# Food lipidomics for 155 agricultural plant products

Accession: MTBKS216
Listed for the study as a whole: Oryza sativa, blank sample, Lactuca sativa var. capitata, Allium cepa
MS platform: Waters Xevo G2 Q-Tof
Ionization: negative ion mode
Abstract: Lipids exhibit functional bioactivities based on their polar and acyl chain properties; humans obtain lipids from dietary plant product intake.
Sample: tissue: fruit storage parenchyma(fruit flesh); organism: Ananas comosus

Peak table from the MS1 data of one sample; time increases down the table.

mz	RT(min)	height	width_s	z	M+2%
669.456	11.03	3.4e2	5	-	-
101.932	11.03	2.4e2	3	-	-
672.459	11.03	1.9e2	4	-	-
257.822	11.04	3.2e2	4	-	-
182.840	11.04	2.4e2	3	-	-
112.996	11.04	2.1e2	3	-	-
673.476	11.04	5.0e2	2	-	-
695.465	11.05	3.3e2	2	-	-
197.807	11.06	5.8e2	6	-	-
106.042	11.06	2.9e2	1	-	-
319.224	11.06	2.2e2	6	-	-
134.900	11.06	3.8e2	1	-	-
134.036	11.06	2.3e2	4	-	-
159.893	11.07	2.8e2	2	-	-
160.978	11.07	3.6e2	1	-	-
671.470	11.07	2.8e2	3	-	-
322.715	11.08	6.6e2	5	-	-
671.457	11.08	4.6e2	4	-	-
133.015	11.08	4.1e2	6	-	-
320.719	11.08	3.9e2	4	-	-
300.203	11.09	3.0e2	2	-	-
485.280	11.09	3.0e2	2	-	-
324.717	11.10	2.8e2	4	-	-
700.508	11.10	2.0e2	2	-	-
195.813	11.10	3.2e2	1	-	-
127.049	11.10	2.8e2	2	-	-
124.050	11.10	2.0e2	2	-	-
115.003	11.10	2.0e2	2	-	-
133.020	11.11	2.0e2	3	-	-
671.480	11.11	2.1e2	2	-	-
159.978	11.12	3.1e2	2	-	-
123.057	11.13	2.3e2	2	-	-
142.882	11.13	5.6e2	6	-	-
136.050	11.13	3.6e2	4	-	-
116.026	11.13	2.5e2	2	-	-
320.718	11.14	5.4e2	2	-	-
133.011	11.14	4.3e2	3	-	-
187.946	11.14	3.0e2	3	-	-
199.805	11.14	3.3e2	2	-	-
344.190	11.14	2.0e2	1	-	-
322.713	11.15	5.4e2	4	-	-
195.814	11.16	3.2e2	2	-	-
300.208	11.16	2.4e2	2	-	-
133.016	11.16	3.3e2	3	-	-
494.116	11.16	2.1e2	2	-	-
148.050	11.16	1.9e2	2	-	-
320.725	11.17	4.3e2	4	-	-
197.811	11.17	3.8e2	2	-	-
115.003	11.17	2.7e2	2	-	-
127.050	11.17	2.0e2	3	-	-
221.844	11.18	3.0e2	2	-	-
122.035	11.18	2.1e2	2	-	-
243.900	11.18	2.2e2	2	-	-
377.282	11.18	2.2e2	2	-	-
319.226	11.18	2.2e2	3	-	-
123.056	11.19	2.2e2	2	-	-
197.807	11.19	6.8e2	4	-	-
139.004	11.20	3.7e2	2	-	-
671.474	11.20	2.7e2	3	-	-
699.502	11.20	2.6e2	1	-	-
138.024	11.20	3.8e2	4	-	-
673.492	11.20	2.9e2	3	1	-
121.044	11.20	2.1e2	3	-	-
133.014	11.21	6.4e2	3	-	-
137.033	11.21	2.3e2	2	-	-
695.461	11.21	2.1e2	2	-	-
320.716	11.21	5.8e2	4	-	-
136.052	11.21	2.3e2	6	-	-
195.812	11.22	6.1e2	3	-	-
699.491	11.22	3.5e2	9	-	-
134.894	11.22	2.7e2	3	-	-
322.716	11.23	5.0e2	2	-	-
669.454	11.23	3.5e2	6	-	-
300.204	11.23	2.2e2	2	-	-
696.467	11.23	2.4e2	1	-	-
257.818	11.24	2.0e2	3	-	-
695.473	11.25	2.3e2	2	-	-
195.809	11.26	3.3e2	5	-	-
142.884	11.26	3.3e2	2	-	-
115.004	11.26	2.5e2	5	-	-
146.967	11.26	5.7e2	3	-	-
671.469	11.26	4.0e2	2	-	-
119.945	11.26	2.2e2	3	-	-
693.445	11.26	2.0e2	3	-	-
199.803	11.27	2.6e2	2	-	-
137.035	11.27	3.0e2	1	-	-
320.718	11.28	7.0e2	2	-	-
324.718	11.28	2.8e2	3	-	-
139.009	11.28	2.1e2	5	-	-
144.883	11.28	4.6e2	2	-	-
224.903	11.28	2.0e2	4	-	-
101.933	11.29	3.9e2	3	-	-
221.843	11.29	2.7e2	3	-	-
119.950	11.29	2.3e2	2	-	-
344.182	11.29	2.2e2	3	-	-
159.981	11.30	3.1e2	2	-	-
134.041	11.30	4.3e2	2	-	-
142.883	11.30	3.7e2	3	-	-
377.271	11.30	2.2e2	3	-	-
322.713	11.32	4.0e2	2	-	-
324.713	11.32	3.3e2	4	-	-
697.486	11.32	2.0e2	4	-	-
107.023	11.33	3.2e2	3	-	-
110.040	11.33	2.1e2	1	-	-
197.808	11.33	5.9e2	7	-	-
673.488	11.33	4.1e2	1	-	-
219.845	11.34	3.2e2	2	-	-
144.882	11.34	4.6e2	7	-	-
195.814	11.34	3.9e2	1	-	-
288.758	11.35	1.9e2	2	-	-
122.035	11.36	1.9e2	3	-	-
671.467	11.36	5.3e2	1	-	-
136.053	11.37	3.2e2	1	-	-
219.843	11.37	2.9e2	2	-	-
134.896	11.37	2.0e2	4	-	-
133.015	11.38	5.2e2	4	-	-
187.940	11.38	3.7e2	3	-	-
199.809	11.38	2.1e2	4	-	-
148.049	11.38	3.7e2	2	-	-
159.979	11.39	2.1e2	2	-	-
221.841	11.39	2.7e2	2	-	-
142.883	11.39	5.5e2	2	-	-
255.823	11.41	3.2e2	2	-	-
182.840	11.41	2.2e2	2	-	-
322.718	11.42	6.9e2	3	-	-
195.810	11.42	7.0e2	4	-	-
320.720	11.42	5.3e2	3	-	-
695.473	11.42	2.0e2	2	-	-
324.715	11.43	4.8e2	3	-	-
671.462	11.44	3.8e2	2	-	-
673.486	11.45	2.9e2	2	-	-
700.501	11.45	2.8e2	4	-	-
134.037	11.45	2.5e2	1	-	-
142.883	11.46	3.4e2	4	-	-
106.041	11.46	4.6e2	2	-	-
195.817	11.46	2.6e2	2	-	-
319.232	11.46	2.1e2	2	-	-
101.934	11.46	1.9e2	3	-	-
124.052	11.46	3.9e2	4	-	-
146.877	11.48	2.2e2	2	-	-
257.823	11.48	2.0e2	2	-	-
300.207	11.48	2.3e2	2	-	-
134.036	11.48	1.9e2	1	-	-
324.718	11.49	2.0e2	2	-	-
671.469	11.49	4.4e2	3	-	-
695.461	11.49	4.0e2	1	-	-
187.940	11.49	2.9e2	3	-	-
432.629	11.49	2.4e2	1	-	-
106.038	11.49	1.9e2	2	-	-
133.014	11.50	5.0e2	5	-	-
697.475	11.50	3.7e2	3	-	-
101.934	11.50	1.9e2	2	-	-
669.448	11.50	3.0e2	4	-	-
673.478	11.51	4.8e2	3	-	-
243.952	11.51	2.2e2	2	-	-
137.009	11.51	2.1e2	4	-	-
174.864	11.52	2.9e2	2	-	-
144.881	11.53	6.1e2	3	-	-
261.885	11.53	4.0e2	2	-	-
123.054	11.53	3.1e2	2	-	-
199.802	11.54	2.1e2	3	-	-
101.938	11.54	2.4e2	3	-	-
699.499	11.55	3.8e2	2	-	-
257.817	11.55	3.7e2	1	-	-
177.860	11.55	2.9e2	1	-	-
243.954	11.56	2.2e2	3	-	-
695.475	11.56	2.1e2	2	-	-
195.811	11.56	4.0e2	4	-	-
231.934	11.56	2.4e2	1	-	-
124.049	11.56	2.1e2	2	-	-
324.710	11.57	2.0e2	2	-	-
127.050	11.57	2.0e2	2	-	-
669.444	11.58	5.8e2	2	-	-
318.715	11.58	2.2e2	2	-	-
485.286	11.59	4.4e2	2	-	-
134.033	11.59	2.5e2	3	-	-
144.877	11.59	7.0e2	1	-	-
430.630	11.60	4.7e2	2	-	-
133.015	11.61	4.4e2	2	-	-
146.964	11.61	5.5e2	3	-	-
671.466	11.61	4.1e2	5	-	-
123.055	11.62	6.0e2	2	-	-
142.884	11.63	4.3e2	2	-	-
136.048	11.63	1.9e2	3	-	-
146.968	11.64	4.4e2	3	-	-
697.475	11.64	3.6e2	3	-	-
324.711	11.64	2.1e2	5	-	-
322.708	11.65	2.6e2	2	-	-
699.489	11.65	2.6e2	3	-	-
673.474	11.66	5.8e2	2	-	-
669.455	11.66	5.3e2	2	-	-
672.475	11.66	2.1e2	1	-	-
195.815	11.66	4.2e2	2	-	-
142.878	11.66	4.0e2	3	-	-
318.718	11.67	2.7e2	2	-	-
144.879	11.68	3.7e2	5	-	-
119.947	11.68	3.2e2	3	-	-
187.942	11.68	2.4e2	5	-	-
257.820	11.68	2.5e2	3	-	-
671.459	11.69	3.6e2	3	-	-
134.894	11.69	1.9e2	1	-	-
115.005	11.69	2.5e2	2	-	-
219.843	11.69	3.9e2	1	-	-
695.465	11.69	3.1e2	3	-	-
319.226	11.69	2.2e2	2	-	-
133.013	11.70	5.7e2	4	-	-
182.839	11.70	3.3e2	4	-	-
180.861	11.70	2.9e2	1	-	-
377.280	11.70	2.0e2	3	-	-
669.448	11.70	5.4e2	4	-	-
282.917	11.71	2.9e2	2	-	-
146.964	11.71	5.3e2	2	-	-
485.288	11.72	2.2e2	2	-	-
142.883	11.72	4.8e2	2	-	-
157.934	11.73	4.6e2	2	-	-
162.846	11.73	2.3e2	3	-	-
322.716	11.74	5.5e2	4	-	-
673.481	11.74	3.8e2	4	-	-
121.039	11.74	2.6e2	3	-	-
324.713	11.74	4.9e2	2	-	-
187.944	11.74	4.9e2	1	-	-
219.844	11.74	4.5e2	4	-	-
320.717	11.75	5.9e2	8	-	-
299.865	11.76	1.9e2	4	-	-
134.037	11.76	2.8e2	2	-	-
221.844	11.78	3.9e2	1	-	-
162.892	11.78	2.1e2	2	-	-
699.495	11.79	3.6e2	3	-	-
197.810	11.79	5.1e2	5	-	-
697.473	11.79	2.6e2	3	-	-
695.463	11.80	5.4e2	3	-	-
182.836	11.80	2.1e2	2	-	-
257.819	11.81	4.0e2	2	-	-
139.006	11.81	2.6e2	1	-	-
187.942	11.81	3.3e2	3	-	-
322.718	11.82	6.8e2	3	-	-
197.806	11.82	3.4e2	1	-	-
139.019	11.82	2.4e2	3	-	-
319.233	11.83	1.9e2	2	-	-
109.038	11.83	6.5e2	2	-	-
195.813	11.83	4.2e2	5	-	-
318.718	11.83	2.3e2	4	-	-
320.720	11.84	4.7e2	1	-	-
699.507	11.84	3.3e2	3	-	-
300.207	11.84	3.8e2	1	-	-
693.455	11.84	2.6e2	2	-	-
249.976	11.84	2.5e2	2	-	-
144.883	11.85	7.0e2	9	-	-
134.037	11.85	2.6e2	2	-	-
106.040	11.85	2.4e2	3	-	-
322.716	11.86	5.2e2	3	-	-
669.438	11.86	2.6e2	2	-	-
121.038	11.86	2.6e2	1	-	-
699.490	11.86	3.7e2	2	-	-
146.877	11.87	2.7e2	2	-	-
219.845	11.87	3.7e2	3	-	-
139.007	11.88	2.3e2	3	-	-
159.975	11.89	5.8e2	3	-	-
699.503	11.89	4.5e2	3	-	-
671.463	11.89	3.6e2	1	-	-
199.808	11.89	2.4e2	1	-	-
106.043	11.89	2.1e2	3	-	-
243.953	11.89	1.9e2	1	-	-
231.930	11.90	5.2e2	2	-	-
146.967	11.90	4.3e2	2	-	-
673.483	11.90	3.9e2	1	-	-
133.016	11.91	4.7e2	3	-	-
669.444	11.91	2.9e2	2	-	-
221.845	11.91	3.0e2	3	-	-
674.490	11.92	2.3e2	3	-	-
136.050	11.92	3.2e2	1	-	-
699.488	11.93	2.8e2	2	-	-
324.714	11.94	5.0e2	3	-	-
673.472	11.94	3.2e2	2	-	-
255.826	11.94	3.0e2	2	-	-
130.040	11.94	2.7e2	2	-	-
159.974	11.94	1.9e2	2	-	-
322.713	11.96	5.6e2	5	-	-
300.204	11.96	2.3e2	5	-	-
319.229	11.97	2.7e2	2	-	-
136.052	11.97	2.0e2	2	-	-
699.494	11.97	3.5e2	3	-	-
673.482	11.97	2.8e2	4	-	-
134.035	11.98	2.1e2	5	-	-
106.040	11.98	2.4e2	3	-	-
318.715	11.98	2.3e2	3	-	-
119.023	11.99	4.2e2	3	-	-
669.466	11.99	3.0e2	2	-	-
110.037	11.99	2.1e2	3	-	-
199.804	11.99	5.3e2	2	-	-
204.938	11.99	2.4e2	4	-	-
146.963	11.99	6.4e2	2	-	-
241.143	11.99	4.2e2	2	-	-
115.005	12.00	2.1e2	7	-	-
133.014	12.00	4.2e2	2	-	-
142.883	12.00	3.6e2	3	-	-
191.018	12.00	2.2e2	3	-	-
197.809	12.01	4.7e2	3	-	-
257.821	12.01	2.6e2	2	-	-
187.937	12.01	2.0e2	2	-	-
221.838	12.01	1.9e2	2	-	-
137.036	12.02	2.3e2	1	-	-
162.894	12.02	2.2e2	2	-	-
201.958	12.02	1.8e2	3	-	-
195.810	12.02	4.9e2	4	-	-
697.482	12.03	2.3e2	4	-	-
161.891	12.03	2.7e2	1	-	-
134.037	12.03	2.4e2	2	-	-
109.040	12.04	5.2e2	3	-	-
182.844	12.04	2.2e2	4	-	-
219.843	12.04	4.6e2	2	-	-
319.229	12.04	3.1e2	3	-	-
485.283	12.04	2.0e2	2	-	-
109.043	12.05	6.5e2	1	-	-
669.455	12.05	2.7e2	2	-	-
699.496	12.05	3.5e2	2	-	-
695.461	12.05	2.2e2	3	-	-
672.468	12.05	2.0e2	2	-	-
257.822	12.06	2.2e2	2	-	-
134.899	12.06	2.0e2	2	-	-
124.051	12.06	2.8e2	5	-	-
106.041	12.06	2.0e2	1	-	-
139.006	12.07	2.3e2	3	-	-
673.489	12.07	5.3e2	3	-	-
195.813	12.07	3.0e2	2	-	-
320.718	12.08	6.3e2	6	-	-
199.807	12.08	3.5e2	4	-	-
142.882	12.08	3.4e2	3	-	-
134.034	12.08	3.1e2	2	-	-
201.961	12.08	2.8e2	2	-	-
671.465	12.09	3.4e2	6	-	-
286.757	12.09	2.6e2	2	-	-
670.451	12.10	2.4e2	3	-	-
136.048	12.10	2.1e2	3	-	-
157.934	12.10	3.6e2	2	-	-
139.004	12.10	2.0e2	2	-	-
219.846	12.12	6.4e2	4	-	-
123.055	12.13	3.2e2	4	-	-
674.482	12.13	4.2e2	4	-	-
146.968	12.14	4.2e2	4	-	-
162.893	12.14	3.2e2	2	-	-
148.050	12.14	2.1e2	3	-	-
672.464	12.15	2.1e2	3	-	-
695.457	12.16	3.0e2	2	-	-
673.482	12.16	2.7e2	4	-	-
123.053	12.16	2.7e2	3	-	-
197.806	12.16	4.1e2	4	-	-
148.054	12.17	2.6e2	2	-	-
199.807	12.17	2.5e2	2	-	-
322.712	12.17	5.7e2	1	-	-
146.877	12.18	2.0e2	2	-	-
137.033	12.19	3.6e2	1	-	-
136.047	12.19	2.4e2	2	-	-
674.471	12.19	4.0e2	3	-	-
115.004	12.19	3.8e2	3	-	-
699.488	12.19	2.7e2	5	-	-
673.493	12.20	4.6e2	2	-	-
180.862	12.20	3.5e2	3	-	-
134.037	12.20	2.1e2	4	-	-
219.846	12.21	5.6e2	3	-	-
695.466	12.21	2.3e2	2	-	-
121.036	12.21	1.9e2	2	-	-
142.883	12.22	6.2e2	2	-	-
195.810	12.22	5.9e2	6	-	-
187.943	12.23	4.3e2	2	-	-
231.934	12.23	1.9e2	2	-	-
106.038	12.23	2.2e2	2	-	-
146.964	12.24	4.3e2	6	-	-
199.806	12.24	2.6e2	2	-	-
221.843	12.25	4.0e2	1	-	-
157.934	12.25	2.9e2	1	-	-
159.979	12.25	2.7e2	3	-	-
197.806	12.27	4.8e2	2	-	-
669.447	12.27	4.2e2	3	-	-
671.474	12.27	3.9e2	3	-	-
123.056	12.27	2.4e2	5	-	-
142.876	12.27	5.0e2	2	-	-
324.716	12.27	4.1e2	2	-	-
485.287	12.27	2.0e2	2	-	-
699.497	12.27	4.9e2	2	-	-
695.465	12.27	2.2e2	3	-	-
673.482	12.28	3.0e2	3	-	-
144.878	12.28	5.8e2	2	-	-
430.625	12.28	2.2e2	2	-	-
119.946	12.29	2.1e2	3	-	-
136.051	12.29	2.6e2	3	-	-
133.018	12.29	4.4e2	1	-	-
115.000	12.30	2.3e2	3	-	-
231.932	12.30	3.5e2	2	-	-
138.017	12.30	2.3e2	4	-	-
133.013	12.31	5.3e2	4	-	-
197.810	12.31	4.4e2	2	-	-
195.814	12.31	3.4e2	2	-	-
320.720	12.32	3.5e2	2	-	-
671.461	12.32	3.3e2	4	-	-
221.841	12.32	3.3e2	3	-	-
318.728	12.32	2.6e2	2	-	-
123.056	12.32	1.9e2	2	-	-
157.927	12.33	1.9e2	2	-	-
156.897	12.33	1.9e2	2	-	-
